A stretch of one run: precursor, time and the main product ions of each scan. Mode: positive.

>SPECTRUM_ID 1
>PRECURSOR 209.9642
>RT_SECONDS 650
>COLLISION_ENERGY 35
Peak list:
130.0934; 3 / 169.0844; 7 / 175.0905; 7 / 192.0549; 65 / 192.9933; 100
194.0810; 40

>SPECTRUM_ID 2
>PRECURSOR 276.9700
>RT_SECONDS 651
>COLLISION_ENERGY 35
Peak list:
138.0627; 3 / 168.1057; 4 / 186.0510; 9 / 200.1762; 4 / 204.9004; 100
205.9696; 11 / 235.1411; 5 / 235.9891; 9 / 258.0609; 3 / 259.0438; 6

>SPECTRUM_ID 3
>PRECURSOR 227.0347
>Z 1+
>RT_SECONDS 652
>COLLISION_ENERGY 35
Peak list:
84.1109; 3 / 155.0137; 39 / 169.2112; 6 / 181.0802; 5 / 186.0153; 22
191.1957; 8 / 198.9169; 4 / 209.0227; 100 / 210.0775; 5 / 211.0456; 8
211.9541; 4

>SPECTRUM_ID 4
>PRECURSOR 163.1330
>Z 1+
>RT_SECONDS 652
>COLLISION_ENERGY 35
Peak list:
101.0425; 6 / 106.0937; 13 / 107.1238; 100 / 117.0518; 6 / 119.0725; 10
121.1397; 6 / 135.1495; 28 / 142.0114; 3 / 145.1690; 15 / 147.1207; 7

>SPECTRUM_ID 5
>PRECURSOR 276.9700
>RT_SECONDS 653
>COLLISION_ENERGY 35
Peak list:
186.0732; 10 / 190.0489; 3 / 200.1251; 5 / 204.8935; 100 / 205.9934; 10
234.9095; 7 / 235.8990; 11 / 258.9727; 5

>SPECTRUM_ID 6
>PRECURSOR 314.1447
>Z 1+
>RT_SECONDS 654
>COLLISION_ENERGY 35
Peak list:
114.1347; 9 / 117.0463; 9 / 135.1048; 100 / 241.9938; 3 / 268.2145; 3
269.3013; 5 / 272.8898; 26 / 286.0256; 10 / 290.8067; 6 / 292.9264; 3
295.9919; 59 / 296.9747; 53

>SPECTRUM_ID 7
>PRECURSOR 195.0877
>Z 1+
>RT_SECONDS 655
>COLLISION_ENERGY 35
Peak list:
111.1443; 3 / 138.1352; 33 / 139.0977; 100 / 154.9281; 88 / 160.0522; 4
172.9437; 3 / 177.9660; 26 / 179.0355; 3

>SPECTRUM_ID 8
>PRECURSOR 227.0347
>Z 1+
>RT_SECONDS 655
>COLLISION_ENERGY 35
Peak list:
83.9807; 4 / 154.9793; 39 / 181.0784; 3 / 183.1413; 4 / 185.1065; 5
185.9727; 27 / 199.0735; 4 / 203.8338; 6 / 209.0074; 100 / 209.9772; 10
211.1718; 8

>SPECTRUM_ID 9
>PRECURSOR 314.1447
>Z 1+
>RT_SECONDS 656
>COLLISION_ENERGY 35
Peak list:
117.0762; 10 / 135.0587; 100 / 269.1271; 6 / 271.9013; 8 / 272.9232; 15
273.9951; 6 / 278.8969; 25 / 286.1309; 5 / 295.2167; 12

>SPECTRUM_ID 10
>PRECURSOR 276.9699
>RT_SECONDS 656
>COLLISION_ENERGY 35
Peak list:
204.8962; 100 / 236.0954; 8 / 259.1662; 5

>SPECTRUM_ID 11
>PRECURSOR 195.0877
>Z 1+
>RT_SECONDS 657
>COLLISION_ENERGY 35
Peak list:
138.0685; 35 / 139.0672; 100 / 155.0439; 70 / 173.1614; 5 / 178.0637; 13

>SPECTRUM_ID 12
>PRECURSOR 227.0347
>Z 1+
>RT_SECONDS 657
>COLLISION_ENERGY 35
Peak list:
152.9109; 4 / 154.9645; 30 / 167.1543; 3 / 169.1481; 6 / 185.8987; 28
191.2437; 7 / 195.0191; 4 / 199.1048; 5 / 209.0251; 100 / 209.9587; 7
211.0479; 8

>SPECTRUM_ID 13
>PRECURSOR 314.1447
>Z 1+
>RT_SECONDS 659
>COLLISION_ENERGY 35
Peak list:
117.0724; 8 / 135.0523; 100 / 269.0452; 4 / 271.9899; 7 / 272.9497; 12
273.9971; 6 / 278.3161; 9 / 278.9816; 16 / 286.2368; 6 / 295.0791; 7
295.9418; 22 / 296.7881; 88

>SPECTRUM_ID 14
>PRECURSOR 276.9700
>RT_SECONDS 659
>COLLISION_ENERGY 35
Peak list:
204.9248; 100 / 235.2047; 5 / 235.8512; 10 / 259.0484; 6

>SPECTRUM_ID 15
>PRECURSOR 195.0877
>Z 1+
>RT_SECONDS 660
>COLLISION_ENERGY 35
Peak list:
138.0909; 38 / 139.0248; 100 / 151.1073; 3 / 155.0082; 85 / 164.2064; 8
172.9043; 5 / 178.0593; 20

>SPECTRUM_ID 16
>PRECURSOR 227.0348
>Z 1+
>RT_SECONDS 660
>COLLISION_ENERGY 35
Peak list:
135.1648; 3 / 154.9931; 36 / 169.1251; 11 / 183.1700; 3 / 185.9989; 19
191.2386; 10 / 199.1553; 6 / 209.0681; 100 / 209.9787; 4 / 210.9009; 7

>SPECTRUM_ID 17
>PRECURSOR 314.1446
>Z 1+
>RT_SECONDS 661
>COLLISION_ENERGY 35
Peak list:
117.1011; 9 / 134.9869; 100 / 269.1488; 4 / 271.7749; 8 / 272.8795; 18
274.0377; 8 / 278.7003; 22 / 286.0749; 6 / 295.0694; 10 / 297.9827; 6

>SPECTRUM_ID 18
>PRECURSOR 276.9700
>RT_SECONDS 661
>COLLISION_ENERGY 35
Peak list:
204.9221; 100 / 236.1072; 7 / 258.9335; 7

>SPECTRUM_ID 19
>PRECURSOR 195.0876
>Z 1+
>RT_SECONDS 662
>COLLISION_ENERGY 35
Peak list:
138.1155; 29 / 139.0605; 100 / 155.0798; 71 / 164.1721; 5 / 178.0133; 9

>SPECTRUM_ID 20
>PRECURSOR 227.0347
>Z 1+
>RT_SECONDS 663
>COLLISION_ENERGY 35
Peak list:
113.8934; 3 / 154.9898; 42 / 169.1536; 7 / 171.2227; 4 / 181.1150; 6
185.9499; 36 / 191.1920; 7 / 195.1297; 3 / 199.2164; 5 / 205.8686; 3
209.0082; 100 / 210.9871; 10

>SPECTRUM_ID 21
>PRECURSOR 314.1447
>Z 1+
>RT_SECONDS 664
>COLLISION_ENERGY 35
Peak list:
117.0484; 9 / 134.9643; 100 / 251.1686; 3 / 267.9709; 7 / 269.1345; 8
270.2714; 5 / 272.1078; 12 / 272.9396; 22 / 273.8673; 8 / 278.1125; 5
278.8187; 26 / 284.9672; 6 / 286.0327; 8 / 295.2862; 16 / 295.9936; 33
296.8472; 91 / 297.9003; 6

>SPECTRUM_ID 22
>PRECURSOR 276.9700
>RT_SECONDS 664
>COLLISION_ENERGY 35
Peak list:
204.9749; 100 / 236.0109; 10 / 259.0440; 5

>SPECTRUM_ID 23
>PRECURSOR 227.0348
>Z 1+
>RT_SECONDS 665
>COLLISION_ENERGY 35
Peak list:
154.9994; 34 / 169.1550; 6 / 182.9460; 4 / 184.9726; 5 / 186.0345; 26
191.1523; 9 / 206.0140; 4 / 208.9848; 100 / 211.1608; 5

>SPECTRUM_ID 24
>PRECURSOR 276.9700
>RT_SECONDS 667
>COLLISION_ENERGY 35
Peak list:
204.9993; 100 / 235.0627; 3 / 236.0439; 8 / 259.1143; 6

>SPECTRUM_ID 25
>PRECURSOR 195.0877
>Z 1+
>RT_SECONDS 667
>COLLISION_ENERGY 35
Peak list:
138.1337; 38 / 139.0437; 100 / 155.0393; 77 / 173.0827; 3 / 177.9815; 15
179.1449; 4

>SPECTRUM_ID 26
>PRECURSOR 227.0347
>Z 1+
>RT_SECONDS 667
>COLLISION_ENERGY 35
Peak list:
154.9345; 41 / 169.1491; 10 / 181.0515; 4 / 182.9957; 4 / 185.9531; 26
195.1554; 5 / 199.0558; 3 / 209.0168; 100 / 210.1721; 7 / 211.0594; 9
212.0101; 4 / 214.8767; 3

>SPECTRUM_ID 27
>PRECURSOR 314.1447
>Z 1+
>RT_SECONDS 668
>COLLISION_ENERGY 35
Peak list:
98.9385; 4 / 135.0910; 100 / 215.7893; 5 / 241.9846; 11 / 249.8407; 4
268.1389; 6 / 269.0973; 10 / 271.0390; 6 / 272.8872; 57 / 283.8903; 3
285.3450; 4 / 286.1573; 29 / 290.8873; 14 / 295.8239; 76 / 296.8709; 98
299.0085; 8 / 302.2421; 3

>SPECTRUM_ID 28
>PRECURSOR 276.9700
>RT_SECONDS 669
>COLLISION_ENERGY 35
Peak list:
190.0067; 3 / 200.0277; 3 / 204.9456; 100 / 205.9022; 10 / 234.9532; 6
235.8776; 10 / 258.1621; 4 / 259.0562; 6

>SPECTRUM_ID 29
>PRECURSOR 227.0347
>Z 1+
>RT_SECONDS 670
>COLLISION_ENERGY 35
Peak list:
84.0505; 5 / 111.1033; 3 / 121.1390; 4 / 154.9761; 40 / 169.0782; 10
183.1597; 5 / 186.0444; 24 / 191.2220; 6 / 195.1282; 4 / 206.1654; 3
209.0757; 100 / 210.0890; 4 / 211.0420; 7

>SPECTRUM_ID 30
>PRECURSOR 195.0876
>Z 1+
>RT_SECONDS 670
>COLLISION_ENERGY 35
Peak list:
138.0998; 40 / 139.1313; 100 / 152.1630; 6 / 155.0480; 75 / 172.9646; 4
178.0528; 15 / 179.1668; 4

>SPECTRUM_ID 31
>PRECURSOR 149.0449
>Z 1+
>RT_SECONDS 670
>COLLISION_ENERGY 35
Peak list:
107.0542; 5 / 131.1452; 4 / 133.0216; 100

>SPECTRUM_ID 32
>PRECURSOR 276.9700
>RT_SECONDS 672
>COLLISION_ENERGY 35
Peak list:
189.9626; 3 / 204.9736; 100 / 236.0032; 8 / 259.0729; 4

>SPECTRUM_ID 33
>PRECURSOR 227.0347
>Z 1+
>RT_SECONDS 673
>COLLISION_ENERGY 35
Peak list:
154.9985; 30 / 169.2107; 9 / 181.1183; 4 / 185.8109; 20 / 191.1557; 7
195.1859; 5 / 208.9494; 100 / 211.0395; 6

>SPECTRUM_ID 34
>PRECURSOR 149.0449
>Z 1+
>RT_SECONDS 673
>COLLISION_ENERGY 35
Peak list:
107.1068; 4 / 121.1051; 5 / 131.1020; 4 / 133.0712; 100

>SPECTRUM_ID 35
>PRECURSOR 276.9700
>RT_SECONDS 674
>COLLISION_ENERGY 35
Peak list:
200.1740; 4 / 204.9200; 100 / 206.0103; 8 / 235.2393; 7 / 235.9505; 8
236.9897; 3 / 258.0635; 4 / 259.0549; 7

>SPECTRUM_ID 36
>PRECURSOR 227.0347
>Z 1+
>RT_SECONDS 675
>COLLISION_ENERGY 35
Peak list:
155.0126; 37 / 169.1739; 9 / 181.0950; 8 / 183.1067; 4 / 185.9587; 27
191.0851; 5 / 199.1656; 4 / 209.1077; 100 / 209.9896; 6 / 210.9846; 13
212.1365; 4

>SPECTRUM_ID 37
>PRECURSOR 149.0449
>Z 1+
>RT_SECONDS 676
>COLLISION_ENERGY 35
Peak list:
121.0724; 6 / 131.1657; 4 / 133.0468; 100

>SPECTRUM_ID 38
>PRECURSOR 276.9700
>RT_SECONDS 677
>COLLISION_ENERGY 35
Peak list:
171.1659; 3 / 200.1434; 3 / 204.9002; 100 / 206.0292; 9 / 235.1461; 7
235.9765; 9 / 258.2118; 3 / 259.0095; 6

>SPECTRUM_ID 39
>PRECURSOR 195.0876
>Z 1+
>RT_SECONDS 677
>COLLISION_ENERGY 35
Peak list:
138.0765; 43 / 139.1231; 100 / 152.1758; 4 / 154.9474; 77 / 172.9174; 5
178.0459; 18 / 179.1368; 4

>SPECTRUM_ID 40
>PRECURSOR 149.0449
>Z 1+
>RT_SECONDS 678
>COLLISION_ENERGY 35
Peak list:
121.1259; 6 / 131.0397; 5 / 133.0527; 100

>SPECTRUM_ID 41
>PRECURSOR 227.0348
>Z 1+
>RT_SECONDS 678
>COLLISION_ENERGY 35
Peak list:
114.0521; 3 / 154.9897; 35 / 170.1627; 4 / 182.9920; 4 / 185.9243; 34
191.1487; 9 / 195.1401; 3 / 198.9200; 4 / 209.0068; 100 / 209.9789; 7
211.0995; 10

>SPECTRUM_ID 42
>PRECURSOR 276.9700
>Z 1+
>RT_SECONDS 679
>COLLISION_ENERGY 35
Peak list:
190.0619; 3 / 204.9041; 100 / 206.0051; 9 / 235.1432; 8 / 235.9692; 9
258.2585; 5 / 259.1042; 6

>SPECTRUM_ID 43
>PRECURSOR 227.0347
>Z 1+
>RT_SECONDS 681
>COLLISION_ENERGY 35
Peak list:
84.1088; 5 / 155.0011; 38 / 169.0571; 8 / 181.0017; 4 / 185.9989; 30
195.0926; 5 / 209.0104; 100 / 210.0795; 5 / 211.0249; 12

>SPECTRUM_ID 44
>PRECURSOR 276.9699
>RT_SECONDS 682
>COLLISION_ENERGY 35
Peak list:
204.9658; 100 / 221.2654; 3 / 235.2398; 4 / 235.9951; 9 / 259.0203; 8

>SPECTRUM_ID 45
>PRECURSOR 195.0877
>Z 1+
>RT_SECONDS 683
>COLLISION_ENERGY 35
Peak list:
139.1438; 100 / 152.0889; 5 / 154.9868; 80 / 173.0069; 9 / 178.0470; 26
179.1574; 5

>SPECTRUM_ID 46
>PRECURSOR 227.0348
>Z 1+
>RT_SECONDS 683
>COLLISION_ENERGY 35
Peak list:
154.9324; 33 / 169.1636; 12 / 170.1579; 3 / 181.1364; 8 / 183.0602; 6
185.9869; 16 / 191.1099; 8 / 195.1128; 4 / 204.1593; 4 / 209.0298; 100
210.9772; 6 / 212.0495; 4

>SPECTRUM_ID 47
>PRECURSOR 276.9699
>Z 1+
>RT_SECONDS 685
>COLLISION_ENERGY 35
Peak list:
204.9277; 100 / 221.1412; 3 / 236.0431; 7 / 258.9334; 7

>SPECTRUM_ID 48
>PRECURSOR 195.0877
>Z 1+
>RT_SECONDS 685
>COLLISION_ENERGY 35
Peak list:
138.1075; 41 / 139.0617; 100 / 154.9537; 83 / 178.0740; 18 / 179.1026; 4

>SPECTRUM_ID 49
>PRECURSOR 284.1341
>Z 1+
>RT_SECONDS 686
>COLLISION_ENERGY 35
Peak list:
95.1106; 3 / 105.0544; 100 / 134.0547; 6 / 135.0997; 4 / 222.9996; 8
238.1700; 6 / 239.1828; 13 / 243.1106; 10 / 247.2807; 5 / 248.1597; 4
252.1034; 4 / 253.8198; 5 / 266.3068; 60 / 266.9924; 25 / 268.0159; 20
269.0175; 5

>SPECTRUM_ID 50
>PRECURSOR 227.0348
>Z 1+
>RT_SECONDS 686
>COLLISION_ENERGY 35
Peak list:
154.9723; 37 / 169.0570; 9 / 181.1018; 8 / 186.0058; 23 / 195.0992; 6
199.1853; 3 / 203.7860; 5 / 209.0464; 100 / 210.9668; 6

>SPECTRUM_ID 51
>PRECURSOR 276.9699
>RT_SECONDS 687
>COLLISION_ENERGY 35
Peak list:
204.9507; 100 / 221.1821; 3 / 235.9467; 8 / 259.1175; 5

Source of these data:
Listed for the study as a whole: Physcomitrium patens, blank sample
MS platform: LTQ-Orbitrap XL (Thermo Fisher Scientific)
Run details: organism: Physcomitrium patens; tissue: gametophore; treatment: 18O treatment
Dataset: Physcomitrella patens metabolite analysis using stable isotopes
